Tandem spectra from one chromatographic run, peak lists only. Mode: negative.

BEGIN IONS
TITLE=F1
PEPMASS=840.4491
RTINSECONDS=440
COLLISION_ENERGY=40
78.9575 30
99.9244 5
115.9194 8
196.8941 8
224.0702 4
269.2485 49
279.2331 7
281.2486 5
303.2329 100
327.2345 6
494.3238 8
780.4085 5
780.5552 51
840.4539 11
END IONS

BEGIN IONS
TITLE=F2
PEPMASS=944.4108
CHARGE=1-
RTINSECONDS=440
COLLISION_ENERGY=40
78.9575 58
156.8942 30
165.8936 6
219.8578 13
236.8618 49
251.8482 10
258.2464 6
261.8925 6
536.1936 8
584.1797 19
586.1844 7
846.7083 7
912.4197 100
935.7440 6
END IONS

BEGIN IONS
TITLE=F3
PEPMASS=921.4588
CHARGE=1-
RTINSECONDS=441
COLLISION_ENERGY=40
78.9576 100
139.9065 12
155.9015 10
239.8605 16
462.2992 11
463.3023 16
470.1253 8
519.2177 9
521.2344 33
535.2109 11
537.2253 18
565.2231 34
829.4389 12
889.4000 31
END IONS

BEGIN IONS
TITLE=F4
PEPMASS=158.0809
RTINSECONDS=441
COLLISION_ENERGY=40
58.0283 21
98.0594 4
99.9244 4
100.9323 2
112.0755 1
113.9250 1
114.0912 7
115.9194 100
116.0703 25
116.9272 4
140.0706 6
141.8890 4
142.8902 1
158.0813 11
END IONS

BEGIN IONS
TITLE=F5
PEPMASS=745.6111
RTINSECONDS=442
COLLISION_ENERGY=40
103.8665 34
124.8350 34
327.2329 100
618.2077 40
636.7574 49
699.6044 100
END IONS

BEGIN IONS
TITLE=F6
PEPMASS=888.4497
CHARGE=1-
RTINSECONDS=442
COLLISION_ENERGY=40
78.9575 100
115.9191 15
116.9270 29
177.9121 9
179.8913 30
180.8993 9
194.8796 8
196.8938 45
459.4424 8
485.1687 8
528.2201 80
546.2319 9
807.2869 8
856.4512 9
END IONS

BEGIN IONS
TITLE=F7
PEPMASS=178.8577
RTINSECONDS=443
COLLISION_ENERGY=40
90.9472 1
90.9967 2
92.9942 5
130.9922 2
134.9256 1
134.9859 1
161.8846 15
162.8927 9
178.8577 100
END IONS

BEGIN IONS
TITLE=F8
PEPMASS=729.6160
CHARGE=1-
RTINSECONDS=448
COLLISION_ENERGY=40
69.0750 100
96.0065 32
109.9107 29
184.1822 31
569.8434 32
679.3889 39
709.7981 34
END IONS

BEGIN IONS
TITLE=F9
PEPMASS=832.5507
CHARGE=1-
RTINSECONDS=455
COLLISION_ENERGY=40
78.9574 26
177.2148 9
283.2427 26
327.2336 100
522.3195 18
832.5552 59
END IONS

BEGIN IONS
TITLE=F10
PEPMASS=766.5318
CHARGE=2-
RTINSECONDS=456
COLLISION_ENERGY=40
140.0105 9
255.2336 8
256.2366 11
279.2326 53
283.2650 8
284.2687 8
301.2170 9
302.2207 12
303.2265 6
307.2642 100
329.2487 10
330.2529 9
331.2553 9
766.5369 84
END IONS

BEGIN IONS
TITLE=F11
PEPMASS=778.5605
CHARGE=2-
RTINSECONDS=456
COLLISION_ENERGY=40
168.0418 4
201.5644 2
224.0689 2
255.2331 100
269.2491 4
303.2319 5
329.2486 27
448.3180 2
466.3316 4
480.3096 4
718.5408 63
906.9860 2
1204.5387 2
1431.2964 2
END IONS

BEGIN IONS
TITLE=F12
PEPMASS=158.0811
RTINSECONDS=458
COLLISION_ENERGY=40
58.0283 24
98.0597 5
99.9244 3
100.9321 2
112.0756 2
113.9248 2
114.0910 7
115.9194 100
116.0704 29
116.9273 4
140.0707 8
141.8896 5
142.8900 2
158.0813 11
END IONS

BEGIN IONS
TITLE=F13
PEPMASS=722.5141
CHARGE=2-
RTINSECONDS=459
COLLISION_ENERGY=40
116.6081 2
126.5591 3
140.0101 8
145.4759 3
145.5291 2
196.0376 7
239.2382 6
259.2444 6
303.2327 100
436.2830 13
562.2404 3
722.5143 58
910.2715 3
1084.1804 3
END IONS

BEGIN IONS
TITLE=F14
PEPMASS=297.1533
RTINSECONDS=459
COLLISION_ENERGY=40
62.9626 3
79.9557 2
88.0678 1
109.1043 1
140.9941 2
141.1429 2
183.0112 52
197.0266 4
216.0090 2
228.9889 4
230.0239 2
256.9841 4
276.9891 3
297.1529 100
END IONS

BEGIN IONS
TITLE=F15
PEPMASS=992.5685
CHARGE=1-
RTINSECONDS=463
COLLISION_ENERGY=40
99.9244 4
115.9193 100
116.9271 2
132.9221 2
158.9745 29
320.0334 2
535.7111 2
END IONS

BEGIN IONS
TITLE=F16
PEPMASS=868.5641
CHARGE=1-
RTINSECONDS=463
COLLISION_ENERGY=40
78.9571 26
84.0097 15
283.2659 100
327.2319 100
340.6631 16
764.1168 19
818.5742 100
END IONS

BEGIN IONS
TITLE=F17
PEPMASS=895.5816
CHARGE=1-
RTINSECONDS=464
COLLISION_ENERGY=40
78.9576 100
90.0267 81
119.8846 69
280.8111 77
327.2339 95
368.8750 90
485.1895 91
651.9839 81
660.6732 85
END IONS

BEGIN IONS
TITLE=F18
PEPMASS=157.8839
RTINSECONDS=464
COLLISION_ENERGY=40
58.0283 17
98.0596 5
113.9248 1
114.0909 6
115.9193 3
116.0704 26
125.9278 1
130.1727 1
140.0705 5
141.8890 9
157.8842 100
END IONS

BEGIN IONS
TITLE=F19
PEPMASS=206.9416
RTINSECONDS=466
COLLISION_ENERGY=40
68.9946 3
75.0016 4
92.9944 5
116.9947 5
118.9918 17
136.9845 2
143.0495 3
148.9001 2
162.9822 17
164.8946 100
166.9922 5
174.8606 6
186.9995 7
206.9422 12
END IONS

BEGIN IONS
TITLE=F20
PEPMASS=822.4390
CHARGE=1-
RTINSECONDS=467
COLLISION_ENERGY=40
69.9548 18
78.9576 100
95.0555 12
99.9243 28
115.9193 16
179.8914 23
180.8987 17
196.8945 52
239.2387 19
241.8295 14
375.2326 18
502.2003 17
762.3958 27
822.4358 43
END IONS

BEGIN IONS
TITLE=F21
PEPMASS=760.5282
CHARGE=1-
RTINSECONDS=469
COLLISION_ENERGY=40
60.9218 9
78.9575 55
251.0540 14
283.2434 34
327.2328 100
450.2976 23
510.4382 12
670.6586 11
760.5253 30
END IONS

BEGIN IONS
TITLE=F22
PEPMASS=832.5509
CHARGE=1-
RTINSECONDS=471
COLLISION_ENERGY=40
78.9574 41
283.2436 34
327.2330 100
468.6932 8
522.3235 17
832.5550 52
END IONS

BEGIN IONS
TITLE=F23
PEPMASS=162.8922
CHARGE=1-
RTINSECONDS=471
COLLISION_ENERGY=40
63.0032 1
68.9946 1
73.0429 1
91.9032 1
92.9943 7
94.9922 1
102.9974 1
114.9709 1
118.9919 1
119.0490 1
135.0437 1
142.9916 4
145.8895 5
162.8925 100
END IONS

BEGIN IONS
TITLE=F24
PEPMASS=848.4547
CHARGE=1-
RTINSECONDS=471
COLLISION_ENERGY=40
78.9575 100
99.9243 32
115.9192 17
141.9585 13
179.8916 26
196.8946 28
239.2384 21
319.8056 9
375.2335 11
399.2910 9
475.6608 10
502.2026 16
788.4058 19
848.4499 29
END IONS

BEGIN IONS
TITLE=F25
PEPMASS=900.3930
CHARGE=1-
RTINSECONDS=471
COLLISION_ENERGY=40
78.9576 47
80.9560 15
134.9866 14
162.8920 20
242.8618 47
279.2170 18
303.2544 19
838.0487 18
868.4036 100
END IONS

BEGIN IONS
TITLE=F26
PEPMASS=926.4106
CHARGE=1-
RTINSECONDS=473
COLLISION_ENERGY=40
78.9575 68
90.9319 42
162.8928 27
192.9282 11
242.8610 52
894.4225 100
END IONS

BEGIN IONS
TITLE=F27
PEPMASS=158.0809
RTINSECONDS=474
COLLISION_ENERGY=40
58.0283 17
98.0596 3
99.9242 3
100.9323 2
112.0756 2
113.9250 1
114.0914 6
115.9194 100
116.0704 22
116.9271 3
140.0708 5
141.8891 2
142.8899 2
158.0813 9
END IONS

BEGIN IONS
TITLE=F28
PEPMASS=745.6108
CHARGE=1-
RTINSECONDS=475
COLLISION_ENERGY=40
55.9494 83
73.9120 89
80.0924 90
83.1024 95
166.0580 94
422.0285 99
658.5235 100
END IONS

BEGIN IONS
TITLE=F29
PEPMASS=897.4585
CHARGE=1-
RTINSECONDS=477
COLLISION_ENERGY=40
78.9575 100
119.9853 10
139.9068 12
307.9167 10
511.2127 21
539.2042 29
805.4449 17
END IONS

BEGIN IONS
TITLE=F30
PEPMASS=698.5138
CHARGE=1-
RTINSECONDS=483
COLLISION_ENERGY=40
58.9365 3
69.9732 3
78.9575 13
81.8800 3
84.9339 3
90.0711 3
165.8838 3
180.0658 3
255.2337 10
279.2328 100
325.0041 3
418.2725 3
436.2854 7
698.5127 16
END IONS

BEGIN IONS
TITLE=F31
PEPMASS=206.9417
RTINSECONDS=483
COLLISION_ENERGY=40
75.0016 3
92.9942 6
102.9994 2
116.9941 9
118.9919 8
143.0114 2
147.8914 3
148.8994 4
162.9822 7
164.8946 100
166.9921 8
174.8601 11
186.9984 6
206.9426 14
END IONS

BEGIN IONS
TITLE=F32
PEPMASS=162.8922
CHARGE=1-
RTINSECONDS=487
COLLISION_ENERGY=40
68.9941 1
92.9944 7
114.9987 1
118.9916 1
119.0232 1
142.9915 4
145.8896 7
162.8926 100
END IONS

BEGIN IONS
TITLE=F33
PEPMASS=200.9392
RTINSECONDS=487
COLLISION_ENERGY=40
94.9927 2
99.9243 8
116.9945 2
130.0498 3
132.9896 3
141.8886 4
142.8971 5
158.8921 100
159.8928 2
160.9851 3
161.0010 4
180.9911 5
181.0070 1
200.9391 12
END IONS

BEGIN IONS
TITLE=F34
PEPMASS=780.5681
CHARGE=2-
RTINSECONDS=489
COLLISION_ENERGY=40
168.0416 4
211.1855 3
214.0291 4
255.2332 76
256.2365 76
257.2397 28
295.7633 3
444.1836 4
719.5508 4
720.5474 100
845.6579 5
1506.0574 4
END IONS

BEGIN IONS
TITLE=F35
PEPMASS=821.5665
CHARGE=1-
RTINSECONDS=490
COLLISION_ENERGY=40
61.9868 100
156.8436 3
213.9276 3
314.3651 3
685.9850 3
807.9592 3
END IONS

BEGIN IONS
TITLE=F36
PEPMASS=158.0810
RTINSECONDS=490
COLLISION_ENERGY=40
58.0284 19
98.0597 4
99.9243 2
100.9321 2
112.0754 2
113.9247 1
114.0910 6
115.9194 100
116.0704 23
116.9270 4
140.0705 6
141.8893 4
142.8898 1
158.0814 9
END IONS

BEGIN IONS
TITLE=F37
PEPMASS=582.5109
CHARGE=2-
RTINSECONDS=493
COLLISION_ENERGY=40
90.4925 9
152.0778 11
206.4192 10
221.7946 10
237.0641 9
237.2227 25
263.2379 10
280.2647 30
348.0942 11
367.8540 11
536.5046 100
END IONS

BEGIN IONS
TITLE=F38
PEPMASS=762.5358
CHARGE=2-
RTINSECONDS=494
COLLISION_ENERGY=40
140.0110 10
196.0378 7
255.2337 7
283.2438 10
284.2475 10
285.2502 4
327.2330 38
328.2367 45
329.2406 21
450.2979 5
451.3027 14
452.3056 9
762.5376 100
970.5836 4
END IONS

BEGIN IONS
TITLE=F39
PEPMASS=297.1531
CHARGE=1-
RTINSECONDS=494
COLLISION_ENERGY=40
62.9624 5
140.9943 2
183.0113 53
184.0189 3
190.9926 2
197.0256 4
216.9917 2
228.9902 4
248.9943 2
256.9833 3
257.0071 2
276.9907 3
295.0465 2
297.1531 100
END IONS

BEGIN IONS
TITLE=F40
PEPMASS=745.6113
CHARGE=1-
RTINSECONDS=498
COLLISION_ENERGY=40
76.9252 5
78.9575 16
115.8408 6
255.2333 45
256.2377 28
281.2484 100
282.2518 68
699.6099 7
END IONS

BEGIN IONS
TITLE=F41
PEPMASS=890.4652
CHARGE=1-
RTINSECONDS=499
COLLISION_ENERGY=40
78.9575 100
99.9242 38
114.9475 11
115.9193 15
141.9584 13
152.9946 13
179.8909 40
180.8989 8
196.8944 40
283.2629 33
546.2292 19
830.4177 10
872.4478 20
890.4642 41
END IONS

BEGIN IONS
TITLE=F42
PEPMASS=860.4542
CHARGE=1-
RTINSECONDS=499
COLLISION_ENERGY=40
78.9574 45
99.9243 16
115.9193 100
116.9196 26
158.9746 18
179.8905 11
196.8947 18
201.2590 8
253.2548 9
383.0993 9
516.2182 9
800.3989 10
842.4350 10
860.4548 13
END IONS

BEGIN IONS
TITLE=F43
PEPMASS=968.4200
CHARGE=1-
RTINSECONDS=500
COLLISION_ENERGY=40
78.9575 32
115.9194 100
158.9743 23
161.8936 3
162.8926 20
218.9206 3
241.8612 6
242.8601 30
267.8941 3
283.2631 6
607.3596 3
608.1917 7
683.7639 3
936.4333 61
END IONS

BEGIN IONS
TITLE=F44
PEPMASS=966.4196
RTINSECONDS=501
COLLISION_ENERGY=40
78.9574 49
113.9248 4
144.8963 5
152.9946 6
159.8929 11
160.8915 21
239.8599 18
240.8600 40
265.8905 5
283.2657 6
450.0195 4
606.1913 15
885.8231 5
934.4319 100
END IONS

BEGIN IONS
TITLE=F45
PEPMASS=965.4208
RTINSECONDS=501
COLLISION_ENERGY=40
78.9574 51
143.8975 9
158.8919 12
159.8928 34
194.1664 5
238.8604 11
239.8607 45
260.0533 7
283.2635 7
350.1104 6
605.1869 18
614.1605 6
847.0305 6
933.4310 100
END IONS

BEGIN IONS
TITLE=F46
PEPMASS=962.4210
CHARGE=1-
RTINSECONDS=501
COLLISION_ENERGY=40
78.9577 45
156.8937 41
171.8821 7
236.8609 70
261.8935 12
423.1590 8
439.9373 7
467.1289 9
494.3560 7
602.1914 20
805.5436 9
930.2603 9
930.4321 100
955.5705 7
END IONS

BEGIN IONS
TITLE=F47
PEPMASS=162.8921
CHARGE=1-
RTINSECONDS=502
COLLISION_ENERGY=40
92.9942 11
94.9928 2
119.0125 1
119.0490 2
142.9918 6
145.8892 7
162.8925 100
END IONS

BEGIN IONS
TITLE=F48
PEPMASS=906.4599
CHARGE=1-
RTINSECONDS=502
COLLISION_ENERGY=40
78.9575 100
92.1231 8
115.9194 11
116.9272 32
136.8599 7
179.8916 45
180.8996 15
196.8948 46
261.9574 8
326.8159 8
546.2296 68
565.2103 7
565.3024 7
590.1965 17
END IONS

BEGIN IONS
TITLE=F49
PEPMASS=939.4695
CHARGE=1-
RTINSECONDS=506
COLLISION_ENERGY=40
78.9575 100
172.1534 10
196.0374 16
283.2640 16
539.2412 20
583.2292 25
847.4567 14
END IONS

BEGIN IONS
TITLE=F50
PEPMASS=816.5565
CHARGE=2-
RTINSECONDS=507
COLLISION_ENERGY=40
136.8783 6
140.0100 8
151.8320 6
187.3315 5
209.7738 6
228.1208 6
270.1677 8
283.2424 21
309.2800 100
327.2333 95
336.1116 5
506.3240 16
754.4297 6
816.5574 99
END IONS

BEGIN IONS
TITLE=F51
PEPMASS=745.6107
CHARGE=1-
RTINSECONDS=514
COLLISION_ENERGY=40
82.9349 51
108.0348 51
112.0154 54
155.0233 52
245.2296 61
411.4412 63
527.4094 52
592.0355 60
699.6093 100
END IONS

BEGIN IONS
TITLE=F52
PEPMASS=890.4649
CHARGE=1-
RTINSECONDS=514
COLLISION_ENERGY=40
78.9575 100
99.9244 33
114.9480 10
115.9194 17
141.9590 13
152.9947 14
179.8913 33
180.8995 11
196.8943 44
283.2645 32
546.2290 24
830.4237 15
872.4553 17
890.4653 34
END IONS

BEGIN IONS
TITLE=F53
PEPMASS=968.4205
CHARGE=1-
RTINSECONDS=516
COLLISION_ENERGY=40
78.9575 42
115.9194 7
122.0006 5
162.8925 28
171.8937 4
241.8600 9
242.8600 36
257.8469 4
267.8917 5
283.2632 8
429.1549 5
473.1231 4
608.1876 12
936.4325 100
END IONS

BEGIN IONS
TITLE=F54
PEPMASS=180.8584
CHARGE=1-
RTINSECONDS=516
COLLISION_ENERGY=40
68.9941 2
69.9876 1
79.9557 2
92.9928 2
94.9925 1
121.0647 1
132.9895 2
136.9826 2
139.0758 1
140.9949 2
152.0301 1
163.8865 4
164.8940 1
180.8583 100
END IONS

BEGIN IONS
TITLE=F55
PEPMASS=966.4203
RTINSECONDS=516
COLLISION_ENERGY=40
78.9575 51
121.9998 6
144.8965 7
152.9949 4
159.8924 12
160.8914 20
238.8593 5
239.8602 18
240.8589 35
283.2640 7
561.9781 4
606.1898 9
787.7830 4
934.4330 100
END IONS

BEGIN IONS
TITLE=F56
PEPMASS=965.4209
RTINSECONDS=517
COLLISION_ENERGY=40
78.9575 52
121.9992 6
152.9953 6
158.8929 9
159.8930 28
238.8604 17
239.8599 51
264.8914 7
283.2654 7
426.1567 9
470.1221 5
605.1910 17
933.2571 6
933.4332 100
END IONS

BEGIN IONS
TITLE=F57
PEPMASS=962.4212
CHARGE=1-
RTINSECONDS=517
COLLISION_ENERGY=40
78.9576 62
139.1331 12
139.8910 15
156.8939 51
165.8933 13
236.8614 86
244.2733 14
283.2653 14
404.0800 16
535.4740 17
602.1938 19
843.8868 15
930.4257 100
931.3141 15
END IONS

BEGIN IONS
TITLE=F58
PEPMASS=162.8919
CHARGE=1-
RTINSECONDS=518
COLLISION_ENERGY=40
68.9941 1
70.9274 1
92.9943 11
94.9920 1
114.9986 1
116.9198 2
118.9913 2
119.0490 1
121.0397 1
135.0441 1
142.9917 5
145.8896 6
162.8925 100
END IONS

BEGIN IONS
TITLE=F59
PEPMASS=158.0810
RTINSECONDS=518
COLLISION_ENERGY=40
58.0283 21
98.0596 4
99.9243 4
100.9323 2
112.0755 2
113.9248 2
114.0912 7
115.9194 100
116.0704 26
116.9273 4
140.0707 6
141.8892 3
158.0815 11
END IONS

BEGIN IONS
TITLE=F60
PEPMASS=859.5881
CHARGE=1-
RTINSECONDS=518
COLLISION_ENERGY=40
99.9246 3
115.9194 100
158.9743 30
161.1171 2
292.8955 3
383.1926 3
399.6764 2
414.4815 3
475.0535 2
644.9969 3
791.5446 3
851.8839 3
END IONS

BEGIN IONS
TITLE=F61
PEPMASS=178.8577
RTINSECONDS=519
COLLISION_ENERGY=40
69.0135 1
90.9966 2
92.9943 6
111.0037 2
111.1317 1
121.0284 2
130.9923 2
134.9868 3
138.9988 2
159.0052 4
161.8848 22
162.8925 12
178.8577 100
END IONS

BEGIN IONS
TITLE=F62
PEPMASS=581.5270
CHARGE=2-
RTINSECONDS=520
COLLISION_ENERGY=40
159.9424 75
194.1420 94
225.0414 87
297.2901 100
535.5193 100
END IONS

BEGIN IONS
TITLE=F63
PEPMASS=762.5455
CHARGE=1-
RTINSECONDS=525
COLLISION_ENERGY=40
58.0814 7
61.9868 100
78.9575 16
118.1614 7
182.0332 7
193.1568 7
252.7811 7
283.2453 7
327.2360 11
329.2495 54
450.3000 10
762.5457 19
END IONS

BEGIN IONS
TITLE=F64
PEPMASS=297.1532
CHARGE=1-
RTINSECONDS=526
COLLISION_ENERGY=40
62.9625 5
68.9943 2
79.9557 2
113.8968 2
183.0113 55
184.0191 2
197.0271 5
216.0093 3
228.9897 4
236.9980 2
256.9844 5
276.9893 3
279.7966 2
297.1531 100
END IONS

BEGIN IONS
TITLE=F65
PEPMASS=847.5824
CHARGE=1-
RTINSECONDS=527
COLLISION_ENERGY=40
61.9868 100
64.0510 2
70.0804 4
177.1614 3
247.8051 3
255.1916 2
271.9244 3
449.9562 3
479.0912 3
654.6286 3
END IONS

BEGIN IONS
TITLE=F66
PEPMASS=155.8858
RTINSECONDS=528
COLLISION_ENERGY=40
58.0282 3
84.0439 4
96.1297 1
139.8909 8
155.8860 100
END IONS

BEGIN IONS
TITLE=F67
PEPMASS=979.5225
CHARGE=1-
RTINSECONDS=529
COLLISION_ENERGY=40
90.9222 24
90.9319 71
91.9299 78
93.9455 36
146.9219 18
147.9202 15
149.9359 100
192.9287 23
193.9264 44
402.4419 11
479.2988 12
764.0707 12
END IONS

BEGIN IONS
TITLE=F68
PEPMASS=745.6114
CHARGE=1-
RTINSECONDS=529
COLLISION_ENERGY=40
65.0913 67
76.9432 55
174.8340 57
291.2431 57
332.7472 68
699.6098 100
END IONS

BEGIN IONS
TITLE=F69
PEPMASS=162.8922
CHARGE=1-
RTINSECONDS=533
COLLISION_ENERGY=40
68.9939 1
91.0176 1
92.9943 9
114.9990 1
118.9916 2
119.0491 1
135.0443 1
142.9913 4
145.8895 6
162.8926 100
END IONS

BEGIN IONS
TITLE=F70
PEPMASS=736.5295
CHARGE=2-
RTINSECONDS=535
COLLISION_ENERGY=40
140.0110 6
142.8924 3
196.0371 4
253.2530 4
259.2433 6
303.2325 100
339.3910 3
450.3012 17
514.1774 3
559.9962 3
736.5317 69
752.8260 3
791.4883 4
1080.7102 4
END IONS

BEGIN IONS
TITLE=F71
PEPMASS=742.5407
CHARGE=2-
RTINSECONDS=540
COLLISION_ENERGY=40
113.2769 2
131.5083 2
140.0104 4
169.8223 2
196.0389 2
253.2176 2
279.2332 5
281.2485 100
283.2628 2
450.5877 2
473.3609 2
478.2939 4
511.6942 2
742.5412 35
END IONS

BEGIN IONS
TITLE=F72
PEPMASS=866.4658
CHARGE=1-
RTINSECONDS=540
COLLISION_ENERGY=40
78.9576 100
99.9244 30
114.9480 9
115.9193 17
141.9589 15
152.9951 18
179.8912 27
180.8996 10
196.8944 42
283.2629 38
546.2307 12
806.4218 29
848.4511 19
866.4674 51
END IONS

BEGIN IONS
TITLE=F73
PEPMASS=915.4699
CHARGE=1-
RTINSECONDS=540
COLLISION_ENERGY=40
78.9575 100
139.9068 8
140.0103 7
155.9017 8
182.0215 9
196.0376 18
270.9664 11
283.2632 9
421.7903 6
539.2407 16
555.2382 8
583.2326 41
603.1968 7
823.4547 18
END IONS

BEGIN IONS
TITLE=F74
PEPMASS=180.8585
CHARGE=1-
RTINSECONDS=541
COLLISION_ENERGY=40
51.8942 1
68.9942 3
79.9557 1
92.9924 2
94.9917 1
132.9895 3
136.9826 3
140.9947 2
160.9844 2
161.0012 2
163.8867 6
164.8945 2
180.8583 100
END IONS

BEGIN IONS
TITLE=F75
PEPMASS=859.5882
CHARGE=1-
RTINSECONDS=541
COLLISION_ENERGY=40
115.9194 100
116.9273 3
158.9743 24
587.7420 3
595.0302 2
END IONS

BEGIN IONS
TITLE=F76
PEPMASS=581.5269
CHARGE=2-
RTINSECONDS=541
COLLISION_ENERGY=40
143.4773 80
149.8135 95
188.8394 77
200.1630 73
516.8189 78
535.5269 100
1055.3217 97
END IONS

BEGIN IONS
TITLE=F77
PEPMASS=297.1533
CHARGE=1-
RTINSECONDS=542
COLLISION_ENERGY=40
62.9625 4
69.8852 1
79.9555 2
140.9944 1
170.0039 2
183.0113 52
184.0189 1
197.0266 6
216.0092 1
216.9924 1
228.9891 3
256.9836 3
276.9908 2
297.1530 100
END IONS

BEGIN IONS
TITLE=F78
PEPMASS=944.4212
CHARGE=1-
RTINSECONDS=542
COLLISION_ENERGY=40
78.9576 50
115.9191 14
146.8965 5
162.8929 31
171.8931 5
218.9206 7
227.0730 5
241.8609 10
242.8608 44
267.8930 8
283.2653 9
429.1575 11
608.1885 9
912.4302 100
END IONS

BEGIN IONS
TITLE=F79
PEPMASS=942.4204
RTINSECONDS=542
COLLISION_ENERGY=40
78.9575 52
159.8933 15
160.8916 30
239.8611 12
240.8597 42
332.9742 7
367.6655 6
417.9293 6
507.1080 7
537.0358 6
559.9183 6
606.1943 9
910.2735 7
910.4329 100
END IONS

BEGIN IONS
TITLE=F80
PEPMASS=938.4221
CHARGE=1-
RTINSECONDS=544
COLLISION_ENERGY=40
78.9576 55
122.0003 8
156.8940 33
236.8611 54
283.2630 15
292.8018 9
378.3509 9
423.1575 11
442.3524 9
602.1922 19
702.3921 9
723.6120 9
906.4337 100
914.6872 9
END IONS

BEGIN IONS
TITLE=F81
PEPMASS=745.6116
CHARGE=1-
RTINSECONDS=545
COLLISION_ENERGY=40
187.1109 46
208.1480 50
350.0834 58
429.7151 58
452.2383 51
660.4284 58
699.6044 100
END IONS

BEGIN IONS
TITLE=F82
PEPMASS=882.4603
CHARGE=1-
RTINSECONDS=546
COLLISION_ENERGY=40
71.9284 12
78.9575 100
116.9271 18
179.8912 42
180.8994 20
196.8937 25
242.0324 11
262.9660 11
546.2299 70
566.1981 28
END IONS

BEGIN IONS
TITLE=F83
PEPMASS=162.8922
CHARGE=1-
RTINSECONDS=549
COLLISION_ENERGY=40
63.9947 1
91.0175 2
92.9941 12
94.9922 1
116.9193 5
118.9914 2
119.0132 1
119.0488 1
142.9916 5
145.8897 7
162.8926 100
END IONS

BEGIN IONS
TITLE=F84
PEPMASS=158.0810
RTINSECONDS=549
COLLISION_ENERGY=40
58.0283 28
68.0489 1
98.0597 5
99.9245 5
100.9324 2
112.0753 2
114.0910 8
115.9194 100
116.0704 31
116.9271 4
140.0705 7
141.8890 3
142.8902 1
158.0813 13
END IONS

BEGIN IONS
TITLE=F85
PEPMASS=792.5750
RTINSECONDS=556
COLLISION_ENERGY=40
59.0117 2
78.9575 22
121.9991 2
140.0106 7
196.0367 3
255.2333 8
269.2482 4
283.2641 55
285.2582 4
303.2318 4
309.2790 2
329.2491 100
480.3093 7
732.5572 4
END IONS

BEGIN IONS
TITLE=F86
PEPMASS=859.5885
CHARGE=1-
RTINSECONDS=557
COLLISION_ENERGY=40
82.0589 1
99.9245 3
100.9321 2
115.9194 100
116.9272 2
132.9219 2
158.9745 23
211.9241 2
218.1140 2
224.8743 2
520.8499 2
END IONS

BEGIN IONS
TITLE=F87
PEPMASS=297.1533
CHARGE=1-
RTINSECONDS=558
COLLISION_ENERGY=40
62.9624 3
68.9941 2
119.0488 2
125.8687 1
183.0113 52
184.0189 4
190.9927 2
197.0265 4
216.0096 2
228.9898 3
236.9977 1
256.9843 2
276.9910 2
297.1527 100
END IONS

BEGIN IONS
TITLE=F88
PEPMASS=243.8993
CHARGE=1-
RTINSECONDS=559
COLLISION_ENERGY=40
61.9868 100
99.9244 11
100.9245 6
115.9194 18
116.9271 2
151.9122 2
158.8921 4
158.9743 2
159.8929 58
161.8932 2
197.9059 18
199.8508 3
200.8504 16
243.8996 16
END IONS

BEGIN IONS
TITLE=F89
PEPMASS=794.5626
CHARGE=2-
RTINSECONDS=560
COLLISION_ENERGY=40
140.0103 8
255.2330 9
256.2364 9
270.2520 7
283.2642 36
284.2669 29
285.2693 12
303.2329 16
329.2491 33
330.2517 44
331.2546 20
734.5637 25
762.3917 7
794.5636 100
END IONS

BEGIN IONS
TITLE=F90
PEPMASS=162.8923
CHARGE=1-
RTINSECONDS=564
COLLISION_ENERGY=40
68.9943 1
91.0176 1
92.9942 9
96.0030 1
102.0110 1
116.9199 1
118.9913 2
119.0130 1
119.0490 1
121.0402 1
142.9917 4
145.8897 6
161.0284 1
162.8926 100
END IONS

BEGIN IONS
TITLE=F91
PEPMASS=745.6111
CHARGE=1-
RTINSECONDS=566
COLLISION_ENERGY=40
78.9575 24
174.8928 19
226.8230 20
279.2337 68
280.2350 100
281.2397 80
282.2465 23
283.2657 23
284.2677 39
285.2706 33
311.7987 20
509.5104 18
524.4327 20
699.6077 28
END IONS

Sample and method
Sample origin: Mus musculus
Instrument: Thermo Q Exactive Plus Orbitrap
This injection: material: heart; time: 8 weeks post-surgery; genotype: cardiomyocyte-specific Fgf21 knockout (aMHC-Cre); treatment: transverse aortic constriction; method: negative ion mode, reversed phase C18; sample source: Heart
Data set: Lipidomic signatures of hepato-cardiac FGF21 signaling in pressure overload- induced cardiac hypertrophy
